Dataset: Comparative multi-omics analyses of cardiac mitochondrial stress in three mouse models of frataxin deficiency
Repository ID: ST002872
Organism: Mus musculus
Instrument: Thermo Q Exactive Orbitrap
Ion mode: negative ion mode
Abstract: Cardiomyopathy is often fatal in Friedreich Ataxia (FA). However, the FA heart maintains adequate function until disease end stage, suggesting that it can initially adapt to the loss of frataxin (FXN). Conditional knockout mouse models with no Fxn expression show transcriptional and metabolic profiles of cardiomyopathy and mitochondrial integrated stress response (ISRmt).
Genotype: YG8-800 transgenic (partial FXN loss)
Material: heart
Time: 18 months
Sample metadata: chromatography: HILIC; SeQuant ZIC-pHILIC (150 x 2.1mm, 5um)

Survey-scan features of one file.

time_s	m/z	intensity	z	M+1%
131	165.055	5.3e4	-	-
131	383.229	4.3e4	-	-
131	290.197	3.0e4	-	-
131	221.154	2.7e4	-	-
131	224.093	2.3e4	-	-
132	293.176	2.7e5	1	18
132	241.181	1.3e5	1	16
132	313.093	3.6e4	-	-
132	309.171	2.9e4	-	-
133	311.223	3.4e4	-	-
133	167.837	3.1e4	-	-
133	150.044	2.0e4	-	-
134	239.165	2.4e5	1	14
134	197.155	8.5e4	-	-
134	169.834	3.1e4	-	-
134	286.130	2.7e4	-	-
134	151.008	2.7e4	-	-
134	517.286	2.3e4	-	-
134	405.228	2.0e4	-	-
136	149.061	4.1e4	-	-
136	274.112	3.3e4	-	-
136	177.055	2.0e4	-	-
137	201.150	6.3e4	-	-
137	261.007	5.0e4	-	-
137	271.082	3.9e4	-	-
137	237.150	3.7e4	-	-
137	473.260	3.3e4	-	-
137	469.182	2.5e4	-	-
138	185.154	1.3e5	-	-
138	215.165	9.2e4	-	-
138	149.989	7.4e4	-	-
138	109.001	6.1e4	-	-
138	429.234	4.2e4	-	-
138	249.149	3.8e4	-	-
138	457.183	3.1e4	-	-
138	92.026	2.7e4	-	-
138	170.028	2.0e4	-	-
139	315.974	1.3e5	-	-
139	288.955	1.0e5	-	-
139	484.983	8.0e4	-	-
139	164.978	5.9e4	-	-
139	270.989	5.2e4	-	-
139	194.988	5.2e4	-	-
139	313.000	5.1e4	-	-
139	314.979	4.0e4	-	-
139	290.952	3.4e4	-	-
139	183.139	3.3e4	-	-
139	240.994	3.2e4	-	-
139	209.118	2.7e4	-	-
139	227.165	2.5e4	-	-
139	320.966	2.4e4	-	-
139	244.985	2.1e4	-	-
139	164.072	2.0e4	-	-
141	213.150	2.6e5	1	16
141	110.001	4.3e4	-	-
141	119.039	2.0e4	-	-
142	385.208	3.1e4	-	-
142	151.021	2.7e4	-	-
142	272.097	2.5e4	-	-
143	179.065	4.3e4	-	-
143	126.970	2.2e4	-	-
144	177.048	2.2e4	-	-
144	160.999	2.1e4	-	-
146	227.041	1.0e5	-	-
146	169.123	8.7e4	-	-
146	253.145	5.7e4	-	-
146	260.096	3.2e4	-	-
147	122.025	1.6e5	-	-
147	149.988	7.8e4	-	-
147	316.086	5.1e4	-	-
147	181.050	3.1e4	-	-
147	215.129	2.0e4	-	-
148	144.045	2.7e5	-	-
150	249.032	4.0e4	-	-
150	321.044	3.3e4	-	-
150	229.144	2.4e4	-	-
150	217.144	2.3e4	-	-
150	125.900	2.0e4	-	-
151	173.118	1.1e5	-	-
152	245.049	1.9e5	-	-
153	187.134	2.5e5	1	11
153	165.092	2.1e4	-	-
153	167.020	2.1e4	-	-
155	385.162	1.4e5	1	17
155	220.101	6.7e4	-	-
156	155.108	4.8e4	-	-
156	151.009	2.7e4	-	-
156	315.196	2.6e4	-	-
157	195.066	4.9e4	-	-
157	191.108	4.6e4	-	-
157	125.900	2.7e4	-	-
157	329.190	2.5e4	-	-
157	132.057	2.1e4	-	-
159	201.113	1.3e5	-	-
159	248.080	9.8e4	-	-
159	199.134	3.5e4	-	-
160	246.992	1.0e5	-	-
160	177.092	3.7e4	-	-
160	122.061	2.5e4	-	-
161	187.007	1.1e5	-	-
161	183.004	3.9e4	-	-
162	248.582	2.5e4	-	-
162	153.092	2.3e4	-	-
164	202.054	1.2e5	-	-
165	225.017	2.1e5	-	-
165	242.007	2.1e5	-	-
165	179.011	1.0e5	-	-
165	141.092	5.5e4	-	-
165	208.061	2.4e4	-	-
166	165.055	3.6e4	-	-
166	357.086	2.7e4	-	-
168	355.089	7.8e4	-	-
168	329.176	5.7e4	-	-
169	236.096	4.5e4	-	-
169	239.048	4.3e4	-	-
169	253.144	3.7e4	-	-
170	195.030	1.1e5	-	-
170	329.233	6.6e4	-	-
170	358.187	5.8e4	-	-
170	167.108	2.9e4	-	-
170	256.101	2.7e4	-	-
172	252.080	7.7e4	-	-
172	185.118	7.0e4	-	-
172	187.097	6.9e4	-	-
172	243.171	5.5e4	-	-
172	222.081	4.4e4	-	-
172	211.097	3.0e4	-	-
172	350.231	2.6e4	-	-
172	139.077	2.3e4	-	-
172	234.064	2.1e4	-	-
172	168.103	2.1e4	-	-
173	241.073	2.9e5	1	12
173	171.103	2.1e5	1	11
173	186.113	8.2e4	-	-
173	127.076	7.8e4	-	-
173	169.087	6.3e4	-	-
173	304.122	4.6e4	-	-
173	183.102	4.5e4	-	-
173	196.025	2.9e4	-	-
173	189.113	2.6e4	-	-
173	213.113	2.2e4	-	-
173	167.071	2.1e4	-	-
173	118.041	2.0e4	-	-
173	177.048	2.0e4	-	-
174	145.087	1.9e5	-	-
174	122.072	1.6e5	-	-
174	175.097	1.1e5	-	-
174	185.028	5.9e4	-	-
174	136.892	5.9e4	-	-
174	331.191	5.5e4	-	-
174	401.156	4.9e4	-	-
174	149.010	4.8e4	-	-
174	265.157	4.5e4	-	-
174	187.134	3.5e4	-	-
174	305.173	3.1e4	-	-
174	514.284	3.0e4	-	-
174	135.895	2.8e4	-	-
174	333.207	2.4e4	-	-
174	390.250	2.2e4	-	-
174	227.092	2.1e4	-	-
176	228.160	8.4e4	-	-
176	194.906	7.3e4	-	-
176	145.077	3.9e4	-	-
176	311.223	2.9e4	-	-
176	199.061	2.6e4	-	-
176	238.128	2.3e4	-	-
177	207.012	1.3e5	1	13
177	119.039	2.5e4	-	-
178	114.936	8.9e4	-	-
178	232.065	4.4e4	-	-
180	168.005	3.0e4	-	-
181	202.026	2.5e4	-	-
182	356.103	1.6e5	-	-
182	122.025	1.4e5	-	-
182	332.059	4.2e4	-	-
182	270.942	3.9e4	-	-
184	112.981	6.1e4	-	-
184	296.082	4.6e4	-	-
186	112.981	9.8e4	-	-
186	357.107	2.2e4	-	-
188	114.936	7.2e4	-	-
188	109.000	5.5e4	-	-
188	213.964	2.3e4	-	-
189	234.981	2.2e4	-	-
190	103.976	2.8e4	-	-
190	101.002	2.0e4	-	-
190	141.022	1.9e4	-	-
192	226.978	2.2e5	-	-
192	194.988	2.1e5	-	-
192	112.981	1.8e5	-	-
192	122.025	1.5e5	-	-
192	248.960	1.0e5	-	-
192	170.944	9.2e4	-	-
192	152.978	6.1e4	-	-
192	101.981	5.3e4	-	-
193	197.963	2.8e5	-	-
193	113.017	6.9e4	-	-
193	112.953	6.8e4	-	-
193	257.969	4.7e4	-	-
193	172.941	2.9e4	-	-
